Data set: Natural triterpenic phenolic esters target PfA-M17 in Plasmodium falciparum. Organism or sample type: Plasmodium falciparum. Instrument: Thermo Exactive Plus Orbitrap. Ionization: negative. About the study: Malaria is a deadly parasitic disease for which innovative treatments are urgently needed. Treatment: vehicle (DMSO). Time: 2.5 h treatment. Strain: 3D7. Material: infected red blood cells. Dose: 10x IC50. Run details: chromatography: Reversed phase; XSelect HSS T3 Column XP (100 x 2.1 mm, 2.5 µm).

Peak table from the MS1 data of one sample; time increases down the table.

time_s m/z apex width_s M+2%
1114 650.510 5.1e5 6 -
1114 318.183 3.5e6 6 34
1114 442.317 7.2e5 6 -
1114 506.359 6.5e5 5 -
1114 482.348 4.7e5 4 -
1115 523.374 3.6e6 4 -
1115 266.176 3.1e6 10 -
1115 284.150 1.8e6 6 -
1115 453.369 1.0e6 7 -
1116 567.437 9.0e5 7 -
1116 655.489 4.8e5 4 -
1117 330.192 2.7e6 8 -
1117 362.218 1.5e6 13 -
1117 382.307 6.6e5 7 -
1118 312.217 3.3e6 7 -
1118 529.349 1.7e6 13 -
1118 269.187 1.4e6 6 -
1118 352.189 8.0e5 6 -
1118 338.174 6.2e5 7 -
1119 346.240 2.1e6 4 -
1119 294.207 1.7e6 4 12
1119 512.322 5.4e5 4 -
1119 526.338 5.3e5 4 -
1119 587.463 4.6e5 5 -
1119 367.296 4.6e6 15 -
1119 346.276 2.9e6 7 -
1119 328.176 1.6e6 11 -
1119 267.160 1.5e6 7 11
1119 291.171 1.3e6 4 -
1119 497.396 1.2e6 4 -
1119 264.160 1.0e6 5 -
1119 305.187 9.6e5 7 -
1119 299.197 8.7e5 10 -
1119 292.155 5.8e5 5 -
1119 513.390 5.7e5 6 -
1119 354.301 4.9e5 7 -
1119 422.291 4.5e5 4 -
1120 497.432 1.7e6 4 -
1120 413.301 1.1e6 6 -
1120 353.048 9.7e5 4 -
1120 310.165 9.2e5 10 -
1120 439.317 8.8e5 5 -
1120 345.280 6.8e5 7 -
1120 328.285 4.3e6 4 -
1120 531.401 2.0e6 4 -
1120 456.296 1.8e6 4 -
1120 545.380 1.1e6 4 -
1120 564.437 4.3e5 4 -
1121 397.306 3.3e6 7 -
1121 325.213 9.6e5 22 -
1121 589.479 8.1e5 4 -
1121 434.312 6.7e5 3 -
1121 374.254 5.8e5 5 -
1121 251.176 5.5e5 6 -
1121 547.432 5.4e5 4 -
1121 279.160 5.0e5 5 -
1121 501.354 4.9e5 6 -
1121 309.181 4.7e5 5 -
1121 282.147 4.6e6 4 32
1121 334.223 3.8e6 6 -
1121 531.437 3.8e6 4 5
1121 252.160 1.9e6 17 -
1121 390.285 1.5e6 4 -
1121 294.218 1.3e6 4 -
1121 474.354 1.3e6 5 -
1121 475.338 9.0e5 7 -
1121 453.333 7.2e5 4 -
1121 331.223 5.9e5 19 -
1121 524.370 5.6e5 20 -
1122 470.323 2.4e6 4 -
1122 523.374 2.2e6 4 8
1122 467.312 1.8e6 5 -
1122 292.176 1.4e6 7 -
1122 304.176 1.3e6 6 26
1122 515.369 8.9e5 4 -
1122 525.390 7.9e5 5 -
1122 489.354 6.1e5 7 -
1122 556.395 5.8e5 5 -
1122 536.369 5.6e5 8 -
1122 578.453 4.9e5 4 -
1122 280.155 4.7e5 19 -
1122 550.385 4.6e5 5 -
1122 268.228 4.6e5 6 -
1122 535.374 4.6e5 6 -
1123 481.328 3.7e6 4 -
1123 521.359 9.8e5 6 -
1123 484.338 9.6e5 6 -
1123 346.184 6.7e5 5 -
1123 545.452 5.7e5 6 -
1123 350.233 5.2e5 6 -
1123 357.275 2.2e6 6 -
1123 297.170 1.6e6 6 -
1123 580.468 1.2e6 5 -
1123 464.312 6.8e5 4 -
1123 551.369 6.5e5 10 -
1123 303.192 5.7e5 11 -
1123 254.212 4.8e5 6 -
1124 557.379 1.8e6 6 -
1124 537.354 4.0e6 4 -
1124 346.223 3.5e6 6 -
1124 519.343 2.1e6 4 -
1124 358.204 1.1e6 10 -
1124 498.354 1.0e6 5 -
1124 565.385 6.6e5 8 -
1124 567.364 4.5e5 7 -
1125 330.228 2.2e6 7 -
1125 451.353 1.9e6 6 -
1125 594.411 6.3e5 7 -
1125 266.212 5.8e5 13 -
1125 599.390 4.8e5 8 -
1125 609.411 4.3e5 5 -
1125 395.291 3.3e6 7 -
1125 257.187 2.6e6 6 -
1125 575.369 2.2e6 4 -
1125 613.405 2.1e6 5 -
1125 554.380 1.7e6 6 -
1125 579.400 1.2e6 8 -
1125 538.385 1.1e6 8 -
1125 376.233 9.9e5 6 -
1125 341.207 8.5e5 8 -
1125 610.405 7.9e5 6 -
1125 505.328 7.6e5 7 -
1125 577.385 7.4e5 6 -
1125 592.395 6.1e5 5 -
1125 555.364 5.4e5 8 -
1126 402.210 1.3e6 6 -
1126 468.116 7.6e5 6 -
1126 636.494 7.3e5 8 -
1126 373.140 7.1e5 4 -
1126 290.197 6.4e5 7 -
1126 401.214 6.1e5 6 -
1126 314.152 5.6e5 7 -
1126 301.212 3.2e6 6 -
1126 321.218 4.9e5 7 -
1127 596.427 1.1e6 6 -
1127 607.395 5.5e5 7 -
1127 399.358 4.5e5 11 -
1128 420.275 3.2e6 4 -
1128 370.223 1.2e6 7 -
1128 271.202 9.2e5 19 -
1128 329.288 9.0e5 5 -
1128 277.168 4.8e5 4 -
1128 468.343 4.7e5 10 -
1128 467.108 3.8e6 6 -
1128 935.223 3.0e6 6 -
1128 383.291 2.4e6 4 -
1128 335.210 8.1e5 5 -
1128 318.228 6.0e5 6 -
1128 283.174 6.0e5 15 -
1129 354.264 2.8e6 6 -
1129 441.333 2.7e6 6 -
1129 339.301 2.4e6 16 -
1129 452.301 1.3e6 4 -
1129 477.369 1.0e6 6 -
1129 382.259 9.3e5 4 -
1129 440.301 8.9e5 10 -
1129 428.301 8.9e5 6 -
1129 411.322 6.6e5 6 -
1129 352.249 4.1e6 5 -
1129 424.306 3.9e6 6 -
1129 400.306 1.9e6 4 -
1129 305.173 1.4e6 5 -
1129 437.301 1.0e6 6 -
1129 384.275 9.9e5 6 -
1129 319.215 9.3e5 6 -
1129 396.275 7.8e5 5 -
1129 398.254 6.9e5 6 -
1129 426.286 4.6e5 6 -
1130 368.244 2.6e6 5 -
1130 426.322 1.9e6 7 -
1130 422.291 1.9e6 5 -
1130 315.265 1.7e6 6 -
1130 566.453 1.1e6 6 -
1130 438.285 1.0e6 6 -
1130 356.280 9.6e5 6 -
1130 471.307 7.9e5 4 -
1130 510.390 7.2e5 6 -
1130 299.149 6.3e5 7 -
1130 398.290 6.1e5 6 -
1130 451.317 4.6e5 7 -
1130 329.208 1.9e6 6 -
1130 255.171 9.3e5 7 -
1130 439.353 7.6e5 6 -
1130 441.369 7.2e5 5 -
1130 484.375 6.1e5 8 -
1130 283.239 5.9e5 8 -
1130 443.312 5.7e5 4 -
1130 479.348 5.1e5 6 -
1130 455.348 5.0e5 9 -
1131 439.317 1.8e6 7 -
1131 399.286 1.4e6 8 -
1131 368.280 8.5e5 6 -
1131 342.192 8.4e5 7 -
1131 394.296 7.0e5 6 -
1132 383.255 3.8e6 7 -
1132 442.317 3.8e6 6 -
1132 298.165 3.7e6 11 -
1132 408.275 1.2e6 4 -
1132 360.292 1.2e6 5 -
1132 397.306 4.3e6 6 -
1132 281.187 1.1e6 12 -
1132 359.291 9.2e5 9 -
1132 336.194 6.0e5 9 -
1133 293.187 1.3e6 6 -
1133 317.208 9.6e5 6 -
1133 458.312 4.0e6 5 -
1133 297.170 1.8e6 5 -
1133 409.306 8.4e5 6 -
1134 599.427 8.2e5 4 -
1134 544.368 7.2e5 4 -
1134 340.285 5.1e5 10 -
1134 342.301 4.7e6 6 -
1134 327.228 4.4e6 6 -
1134 254.212 9.2e5 5 -
1134 404.264 5.3e5 4 -
1134 546.364 5.2e5 3 -
1134 601.479 5.1e5 4 -
1134 299.186 5.0e5 5 -
1135 255.207 4.0e6 13 -
1135 282.171 3.4e6 20 -
1135 352.189 2.5e6 4 33
1135 291.184 1.5e6 13 32
1135 267.207 1.5e6 6 -
1135 482.359 9.7e5 8 -
1135 410.290 2.3e6 5 -
1135 460.327 9.8e5 4 -
1135 551.406 5.5e5 5 -
1135 304.212 5.3e5 6 -
1135 279.160 5.2e5 5 -
1136 308.259 2.5e6 4 -
1136 304.168 2.2e6 6 -
1136 495.343 2.2e6 6 -
1136 412.306 1.4e6 4 -
1136 565.385 1.3e6 10 -
1136 380.207 7.9e5 6 -
1136 306.165 7.9e5 6 -
1136 386.291 6.6e5 7 -
1136 551.370 5.1e5 9 -
1136 553.458 4.9e5 5 -
1137 338.270 3.0e6 5 -
1137 559.395 1.7e6 4 -
1137 543.401 5.5e5 9 -
1137 267.171 4.4e5 11 -
1138 264.196 2.3e6 8 -
1138 541.385 1.0e6 7 -
1138 540.401 8.0e5 7 -
1138 369.311 7.3e5 10 -
1138 335.197 6.4e5 6 -
1138 384.239 2.5e6 5 -
1138 498.391 1.8e6 7 -
1138 368.316 1.4e6 6 -
1138 299.197 7.9e5 9 -
1138 527.406 7.5e5 8 -
1138 627.421 7.2e5 5 -
1138 315.192 7.2e5 6 -
1138 469.364 6.8e5 9 -
1138 324.181 6.5e5 12 -
1139 579.400 3.0e6 6 -
1139 335.210 2.0e6 8 30
1139 469.327 1.7e6 6 -
1139 334.249 1.5e6 6 15
1139 525.390 1.1e6 8 -
1139 304.193 9.1e5 6 -
1139 278.152 6.7e5 6 -
1139 489.354 6.6e5 7 -
1139 427.353 6.2e5 28 -
1139 401.337 1.1e6 8 -
1139 389.244 1.0e6 6 -
1139 557.380 1.0e6 7 -
1139 250.217 8.2e5 5 -
1139 569.380 7.0e5 7 -
1139 609.411 6.9e5 6 -
1139 555.364 6.4e5 9 -
1139 400.233 4.9e5 15 -
1139 577.432 4.8e5 4 -
1139 556.348 4.4e5 4 -
1140 372.219 3.7e6 5 -
1140 329.244 2.7e6 6 -
1140 542.417 2.1e6 6 -
1140 566.416 1.8e6 6 -
1140 539.369 1.7e6 10 -
1140 537.354 1.4e6 6 -
1140 344.207 7.6e5 66 -
1140 582.483 7.1e5 7 -
1140 650.510 6.3e5 6 -
1140 499.375 5.5e5 8 -
1140 512.406 4.3e5 4 -
1141 328.285 3.8e6 6 -
1141 610.442 2.1e6 5 -
1141 346.178 1.3e6 5 30
1141 415.281 1.2e6 8 -
1141 593.416 8.5e5 6 -
1141 348.200 8.5e5 7 -
1141 371.223 8.3e5 4 -
1141 416.226 8.0e5 5 -
1141 459.343 6.7e5 4 -
1141 582.411 6.7e5 19 -
1141 595.432 6.1e5 12 -
1141 623.390 6.0e5 10 -
1141 594.448 5.4e5 5 -
1141 598.442 4.5e5 8 -
1141 637.406 4.4e5 4 -
1141 347.204 4.3e5 6 -
1141 281.223 2.3e6 6 -
1141 313.165 2.1e6 6 -
1141 467.108 1.8e6 7 -
1141 319.215 1.1e6 4 -
1141 591.401 7.0e5 18 -
1141 308.186 6.2e5 36 -
1141 526.422 5.1e5 6 -
1141 611.427 4.6e5 7 -
1142 935.223 2.6e6 7 15
1142 294.170 2.5e6 7 -
1142 357.275 2.0e6 6 -
1142 381.275 1.9e6 7 -
1142 375.278 1.4e6 8 36
1142 623.499 5.6e5 7 -
1142 529.385 4.9e5 24 -
1142 402.249 4.5e5 12 -
1142 555.473 5.5e5 8 -
1143 374.308 3.1e6 5 -
1143 346.259 1.5e6 6 -
1143 285.218 1.4e6 27 -
1143 373.262 1.2e6 6 29
1143 310.166 7.2e5 5 -
1143 373.311 6.7e5 5 -
1143 581.489 6.5e5 4 -
1143 346.240 5.1e5 8 -
1143 320.199 5.0e5 8 -
1143 568.505 4.8e5 4 -
1144 332.244 1.8e6 6 -
1144 581.380 1.3e6 6 -
1144 398.310 8.0e5 11 -
1144 273.170 7.7e5 6 -
1144 315.180 7.2e5 9 -
1144 384.311 5.7e5 7 -
1144 395.327 5.0e5 6 -
1144 341.196 1.6e6 5 -
1144 337.286 5.0e5 8 -
1145 541.458 1.3e6 4 -
1145 303.192 4.4e5 7 -
1146 370.259 1.8e6 8 -
1146 541.349 9.3e5 5 -
1146 264.137 7.3e5 6 -
1146 513.390 6.3e5 10 -
1146 607.505 6.1e5 4 -
1146 568.395 5.5e5 15 -
1146 385.234 5.3e5 19 -
1146 418.206 5.1e5 17 -
1146 605.416 4.6e5 7 -
1146 625.369 4.4e5 5 -
1146 312.217 4.5e6 11 -
1146 339.228 2.5e6 6 -
1146 330.184 1.1e6 5 36
1146 436.306 1.0e6 5 -
1146 608.390 9.8e5 9 -
1146 521.359 8.3e5 7 -
1146 275.186 8.3e5 7 -
1147 281.175 4.7e6 6 -
1147 483.343 9.7e5 4 -
1147 611.390 7.2e5 6 -
1147 262.181 5.9e5 8 -
1147 550.385 5.8e5 7 -
1147 412.270 2.6e6 6 -
1147 385.306 2.5e6 5 -
1147 399.249 1.3e6 7 -
1147 537.390 1.3e6 6 -
1147 382.259 1.1e6 5 -
1147 471.343 1.1e6 13 -
1147 549.390 9.1e5 4 -
1147 334.179 5.8e5 10 -
1147 302.189 5.7e5 5 -
1147 521.395 5.5e5 4 -
1147 493.364 5.2e5 7 -
1147 665.437 4.5e5 6 -
1148 383.254 4.4e6 10 -
1148 434.265 4.0e6 4 -
1148 374.244 1.3e6 4 -
1148 352.249 1.3e6 11 -
1148 408.311 7.2e5 6 -
1148 535.374 6.1e5 6 -
1148 629.401 1.6e6 6 -
1148 571.395 1.3e6 5 -
1148 380.207 1.3e6 5 -
1148 523.374 1.1e6 7 -
1148 458.312 9.6e5 6 -
1148 509.395 8.9e5 4 -
1148 513.354 8.4e5 5 -
1148 551.406 7.9e5 4 -
1148 670.464 4.4e5 3 -
1149 352.189 3.3e6 5 34
1149 288.217 2.7e6 5 -
1149 559.395 2.2e6 4 12
1149 554.416 8.1e5 5 -
1149 265.144 6.6e5 5 -
1149 296.150 5.9e5 5 -
1149 394.223 5.4e5 9 -
1149 601.406 2.8e6 3 -
1149 375.249 2.4e6 7 -
1149 380.243 2.2e6 6 -
